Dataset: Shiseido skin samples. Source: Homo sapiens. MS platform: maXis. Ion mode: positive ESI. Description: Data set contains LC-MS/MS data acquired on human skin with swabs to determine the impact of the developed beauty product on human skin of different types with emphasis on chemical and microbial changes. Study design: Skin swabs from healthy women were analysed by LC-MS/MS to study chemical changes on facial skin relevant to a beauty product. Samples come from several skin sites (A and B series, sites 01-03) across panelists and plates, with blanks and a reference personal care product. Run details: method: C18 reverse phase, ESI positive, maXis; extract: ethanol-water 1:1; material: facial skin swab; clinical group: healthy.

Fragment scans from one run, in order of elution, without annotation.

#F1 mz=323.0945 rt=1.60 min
181.034/13, 189.043/112, 195.054/118, 207.939/64, 233.069/42, 251.075/134, 251.979/54, 269.244/39
270.086/49, 276.926/79, 277.097/999, 277.157/69, 278.103/53, 279.086/75, 295.111/189, 306.888/60

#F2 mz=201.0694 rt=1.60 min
134.144/21, 140.958/108, 143.066/25, 166.958/84, 181.986/95, 184.963/155, 201.073/999

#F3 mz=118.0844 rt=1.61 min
101.062/329, 118.087/999

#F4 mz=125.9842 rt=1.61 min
80.991/375, 84.957/999, 99.004/455, 106.992/719, 108.992/412, 117.048/809

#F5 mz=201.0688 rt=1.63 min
131.971/87, 141.932/122, 158.969/143, 159.967/231, 177.984/55, 178.980/56, 182.974/77, 184.970/148
201.072/999

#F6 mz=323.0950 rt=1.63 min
107.065/164, 145.018/113, 189.039/266, 206.991/44, 207.058/102, 207.965/38, 208.053/79, 208.092/64
208.907/58, 226.058/131, 251.077/332, 272.894/201, 275.081/65, 277.094/999, 278.101/47, 295.103/239
297.954/28, 319.051/103

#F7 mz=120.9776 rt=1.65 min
84.960/727, 102.970/999, 108.974/70, 120.980/623

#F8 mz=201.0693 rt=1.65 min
148.976/90, 182.986/63, 184.972/152, 201.073/999

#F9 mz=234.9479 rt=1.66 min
174.023/42, 191.100/91, 201.075/204, 207.050/182, 208.030/238, 216.942/182, 225.056/388, 234.952/999

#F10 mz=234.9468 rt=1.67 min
139.046/48, 189.038/439, 207.056/999

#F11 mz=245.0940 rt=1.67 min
209.927/538, 215.921/999

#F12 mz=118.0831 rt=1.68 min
101.057/941, 105.516/931, 106.614/999

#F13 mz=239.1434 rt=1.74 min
89.060/550, 107.071/65, 109.100/47, 133.086/999, 134.091/175, 151.090/229, 152.103/65, 177.114/192
178.113/122, 195.120/281, 212.916/62, 223.045/42, 223.114/52

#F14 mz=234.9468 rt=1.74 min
148.058/168, 182.934/878, 191.063/458, 198.961/794, 207.045/803, 212.929/831, 213.004/999

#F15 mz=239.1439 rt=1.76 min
88.880/123, 89.058/549, 124.085/148, 133.087/999, 134.087/344, 151.094/194, 177.116/431, 186.008/184
195.124/310, 198.015/94, 199.051/124, 214.932/111, 216.965/177, 219.941/133

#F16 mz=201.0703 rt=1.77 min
158.970/336, 178.953/439, 181.035/474, 183.927/921, 183.976/189, 184.968/724, 194.077/999

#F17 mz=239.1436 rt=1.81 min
89.059/143, 90.063/28, 107.068/62, 133.085/414, 134.087/36, 151.095/138, 173.924/27, 177.113/115
178.119/52, 179.077/23, 195.124/50, 211.018/39, 214.933/24, 216.967/14, 220.994/17, 222.141/29
239.146/999

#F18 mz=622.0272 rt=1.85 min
191.075/103, 223.939/114, 247.937/31, 271.135/32, 271.926/41, 306.329/159, 312.928/117, 318.918/150
327.911/94, 330.883/123, 332.931/78, 360.359/211, 415.973/99, 428.850/92, 432.230/32, 458.017/36
482.910/115, 494.336/285, 558.014/117, 587.755/101, 622.026/999

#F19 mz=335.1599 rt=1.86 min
292.883/575, 294.894/511, 298.860/616, 310.913/680, 319.281/408, 319.325/671, 320.317/504, 333.214/999
333.270/831

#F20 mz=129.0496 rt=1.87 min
86.964/45, 97.965/45, 129.049/999

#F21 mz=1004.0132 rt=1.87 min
84.910/57, 86.910/196, 655.416/158, 737.130/94, 830.689/120, 840.631/37, 852.173/101, 869.111/121
878.707/69, 928.241/51, 930.226/59, 941.749/45, 944.003/999, 944.248/30, 944.985/174, 945.055/118
945.380/45, 945.997/177, 958.974/83, 961.983/83

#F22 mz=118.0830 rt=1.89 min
91.950/202, 118.084/999

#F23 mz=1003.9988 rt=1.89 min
199.148/26, 295.933/77, 769.973/52, 770.635/118, 823.675/79, 867.774/100, 904.455/64, 916.257/67
921.987/122, 922.105/112, 943.994/999, 944.990/112, 945.092/118, 945.980/19, 947.016/71

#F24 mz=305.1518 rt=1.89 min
173.019/244, 219.136/76, 233.070/65, 239.876/188, 241.153/186, 266.953/88, 267.010/104, 288.931/162
305.154/999

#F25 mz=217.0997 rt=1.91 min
164.884/662, 172.948/690, 180.943/310, 180.987/999, 187.055/253

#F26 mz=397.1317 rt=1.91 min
101.059/151, 170.074/44, 215.021/71, 215.165/100, 219.053/55, 233.062/43, 263.084/183, 271.811/124
282.955/53, 307.101/149, 309.115/71, 317.963/60, 339.218/52, 350.923/60, 351.021/115, 351.131/999
351.901/34, 352.133/224, 352.925/87, 363.085/67, 378.376/152, 381.309/84

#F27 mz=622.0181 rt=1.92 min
185.952/529, 229.912/384, 243.946/529, 247.961/371, 248.924/708, 290.890/390, 291.930/496, 311.944/430
335.128/351, 363.344/662, 399.355/847, 418.874/404, 428.795/503, 430.842/715, 468.135/999, 476.987/344
477.980/450, 478.011/615, 495.998/410, 539.988/410, 543.821/569, 596.722/404

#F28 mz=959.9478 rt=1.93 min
201.790/165, 282.138/690, 581.696/855, 599.632/999, 677.959/371, 691.719/299, 713.943/484, 714.925/412
722.140/638, 727.131/453, 746.671/669, 808.174/824, 822.341/638

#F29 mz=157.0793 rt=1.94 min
84.997/83, 133.977/18, 157.082/999

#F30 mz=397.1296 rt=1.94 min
219.058/131, 237.067/107, 253.885/87, 263.073/87, 263.103/100, 263.246/38, 286.171/114, 289.132/142
291.075/92, 300.148/108, 307.103/421, 314.830/105, 322.353/112, 325.324/151, 328.027/84, 338.892/94
342.193/96, 351.133/999, 352.144/271, 353.131/78, 393.882/78, 394.231/75

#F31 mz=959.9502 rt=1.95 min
401.425/999, 440.808/403, 490.898/478, 501.845/915, 674.412/168, 701.745/319, 745.742/159, 749.629/521
788.119/504, 825.990/311, 859.801/588, 887.752/260, 949.992/470, 957.997/621

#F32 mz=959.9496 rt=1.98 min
374.714/214, 395.484/583, 564.784/809, 572.769/999, 642.814/714, 706.814/464, 736.044/785, 805.189/916
921.992/476, 947.074/357, 957.950/881, 958.009/535

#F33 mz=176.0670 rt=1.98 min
106.993/147, 113.963/157, 124.999/135, 146.957/104, 149.984/86, 154.056/493, 155.054/257, 157.971/212
158.004/136, 159.968/160, 176.069/999

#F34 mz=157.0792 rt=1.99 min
98.071/80, 124.974/111, 139.045/124, 142.986/215, 157.082/999

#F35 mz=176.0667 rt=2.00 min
119.039/91, 123.037/83, 128.942/50, 132.040/26, 140.043/95, 154.054/298, 157.998/62, 176.068/999

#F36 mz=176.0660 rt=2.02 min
98.975/30, 131.001/36, 132.046/40, 137.018/24, 141.958/19, 144.030/27, 146.051/37, 154.057/209
156.980/83, 157.038/42, 158.966/56, 159.972/33, 176.069/999

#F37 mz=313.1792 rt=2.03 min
89.057/156, 101.060/215, 133.085/240, 145.087/432, 151.097/75, 153.094/104, 163.098/52, 182.049/76
207.120/186, 209.978/74, 225.130/50, 251.154/250, 253.009/80, 269.151/62, 275.202/76, 276.902/79
290.894/56, 294.925/138, 295.186/59, 301.887/36, 307.895/85, 313.183/999

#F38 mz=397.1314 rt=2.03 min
101.061/75, 139.038/44, 187.021/39, 199.064/29, 207.052/48, 219.055/124, 237.070/54, 263.077/61
272.888/34, 291.041/43, 292.906/43, 298.935/48, 307.105/106, 338.905/22, 350.170/29, 350.921/19
351.134/999, 352.139/250, 352.877/41, 354.397/12, 366.098/53

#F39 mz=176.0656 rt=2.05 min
106.988/110, 115.969/297, 125.007/79, 132.963/89, 154.059/406, 156.959/226, 157.127/69, 158.002/163
158.964/146, 166.038/21, 169.933/85, 176.068/999

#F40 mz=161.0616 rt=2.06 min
84.963/38, 95.026/53, 100.988/57, 125.985/29, 126.042/175, 136.050/7, 137.058/46, 139.052/123
140.047/46, 143.994/85, 145.016/37, 161.063/999

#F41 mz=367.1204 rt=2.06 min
189.037/34, 196.003/20, 202.966/32, 205.035/21, 207.051/52, 221.064/20, 225.062/26, 233.068/162
234.072/19, 251.079/167, 277.096/102, 281.904/25, 309.904/19, 314.869/17, 321.122/999, 322.126/90
323.136/30, 350.132/22, 351.070/18, 361.871/20, 365.136/17, 365.178/48

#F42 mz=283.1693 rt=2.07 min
89.060/197, 89.083/9, 107.068/20, 110.069/10, 133.085/439, 134.071/10, 134.094/13, 134.128/13
135.115/12, 151.089/9, 177.110/190, 178.116/13, 179.056/12, 195.120/56, 195.156/12, 196.127/10
221.132/23, 237.872/11, 239.144/85, 260.085/12, 265.168/11, 283.173/999

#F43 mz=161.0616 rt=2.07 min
84.959/206, 97.968/61, 100.929/52, 117.957/47, 120.980/51, 125.979/40, 126.045/205, 128.041/65
130.965/34, 135.041/8, 137.011/102, 139.048/245, 140.006/27, 141.954/71, 143.994/92, 148.055/121
148.973/27, 161.063/999

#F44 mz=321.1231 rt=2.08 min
115.953/149, 155.014/652, 171.056/561, 194.879/661, 238.964/91, 241.032/215, 272.918/950, 277.096/413
297.921/652, 304.936/446, 309.894/999, 319.127/950

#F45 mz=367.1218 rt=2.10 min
171.032/17, 189.042/120, 190.049/27, 193.945/23, 207.057/101, 231.051/18, 233.072/93, 234.067/35
251.080/90, 259.074/21, 275.076/19, 275.149/24, 277.096/228, 284.989/18, 295.102/17, 321.120/999
321.191/38, 322.124/154, 323.114/20, 337.885/17, 365.136/29, 365.167/15

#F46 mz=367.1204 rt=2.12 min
189.042/74, 207.057/67, 208.058/16, 215.051/17, 224.894/17, 231.052/20, 233.068/187, 235.074/17
251.080/105, 252.088/53, 259.084/24, 266.098/16, 270.883/25, 277.094/232, 283.180/15, 319.105/18
321.122/999, 322.122/122, 323.134/25, 325.103/21, 339.918/22, 348.408/15

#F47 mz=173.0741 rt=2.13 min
151.982/999

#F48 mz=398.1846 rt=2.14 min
110.093/89, 184.047/114, 200.883/94, 225.049/24, 246.162/76, 290.178/50, 308.197/301, 310.910/77
311.888/117, 352.181/403, 354.198/227, 355.204/64, 369.374/122, 398.190/999

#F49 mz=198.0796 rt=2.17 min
132.043/89, 137.126/53, 154.063/114, 154.199/14, 163.061/24, 175.031/141, 176.097/61, 178.125/48
178.975/73, 198.082/999

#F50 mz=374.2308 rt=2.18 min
89.058/115, 101.056/82, 133.086/175, 145.088/58, 176.067/76, 177.110/79, 192.082/87, 196.128/97
296.025/45, 344.945/67, 345.226/70, 347.400/84, 352.866/47, 355.842/32, 357.211/999, 357.260/66
358.220/561, 370.885/80, 372.246/61

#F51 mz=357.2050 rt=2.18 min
89.059/131, 107.068/72, 131.069/94, 133.087/356, 145.085/170, 151.091/124, 177.117/177, 189.114/105
256.872/101, 268.332/109, 272.894/78, 282.912/82, 290.900/105, 295.168/81, 311.033/93, 322.929/108
330.936/144, 335.926/135, 338.906/88, 349.224/117, 352.878/144, 357.210/999

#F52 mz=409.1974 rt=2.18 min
229.031/783, 257.861/999, 260.980/261, 301.138/747, 310.875/315, 314.866/891, 316.845/504, 327.884/711
333.103/270, 334.864/414, 339.905/747, 347.161/432, 350.910/666, 353.810/495, 356.868/621, 357.865/801
369.115/360, 370.887/432, 385.408/720, 387.854/216, 388.888/549, 407.137/558

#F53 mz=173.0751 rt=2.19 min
142.980/321, 156.957/142, 156.979/127, 173.077/999

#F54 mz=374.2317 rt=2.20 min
89.058/49, 99.042/56, 101.058/134, 133.067/59, 133.088/157, 145.087/73, 151.099/39, 177.112/80
207.119/48, 215.126/62, 239.154/39, 274.840/43, 295.192/46, 335.307/62, 341.233/42, 348.995/47
354.881/97, 357.211/999, 358.213/227, 359.214/70, 371.864/49, 374.234/74

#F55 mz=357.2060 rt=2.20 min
87.042/86, 101.056/112, 133.084/96, 145.083/179, 151.097/114, 177.110/83, 207.126/119, 239.146/65
245.978/128, 268.847/92, 269.157/205, 273.881/107, 287.874/145, 296.158/83, 309.197/86, 313.183/110
321.200/106, 326.913/77, 329.372/92, 339.141/50, 339.907/51, 357.206/999

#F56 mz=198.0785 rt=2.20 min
130.997/70, 132.044/274, 154.052/179, 158.964/79, 174.987/148, 175.988/77, 176.067/546, 178.781/36
180.137/35, 194.991/36, 198.082/999

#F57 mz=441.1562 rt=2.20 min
201.037/26, 219.048/32, 245.066/43, 262.865/31, 263.072/34, 264.084/28, 289.089/34, 307.105/67
308.855/34, 341.349/14, 351.124/140, 352.126/28, 359.958/33, 378.313/24, 395.157/999, 396.165/136
397.161/71, 400.760/20, 424.841/11

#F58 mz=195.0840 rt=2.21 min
135.044/258, 148.025/115, 151.100/155, 157.989/33, 158.971/463, 176.980/999, 177.979/142, 179.085/137

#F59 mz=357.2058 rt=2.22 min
89.055/612, 101.059/535, 111.120/464, 145.082/484, 177.110/576, 195.118/826, 271.926/438, 283.173/265
297.044/214, 308.919/443, 313.171/275, 321.900/999, 329.192/336, 335.051/397, 338.202/382

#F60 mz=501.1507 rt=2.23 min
230.921/61, 301.088/53, 317.086/117, 331.883/80, 351.884/61, 353.828/103, 377.884/47, 391.967/85
417.137/82, 433.844/69, 437.871/70, 439.340/90, 457.814/84, 461.982/68, 462.834/60, 463.062/32
469.138/57, 488.820/121, 497.248/20, 498.210/72, 498.488/125, 501.153/999
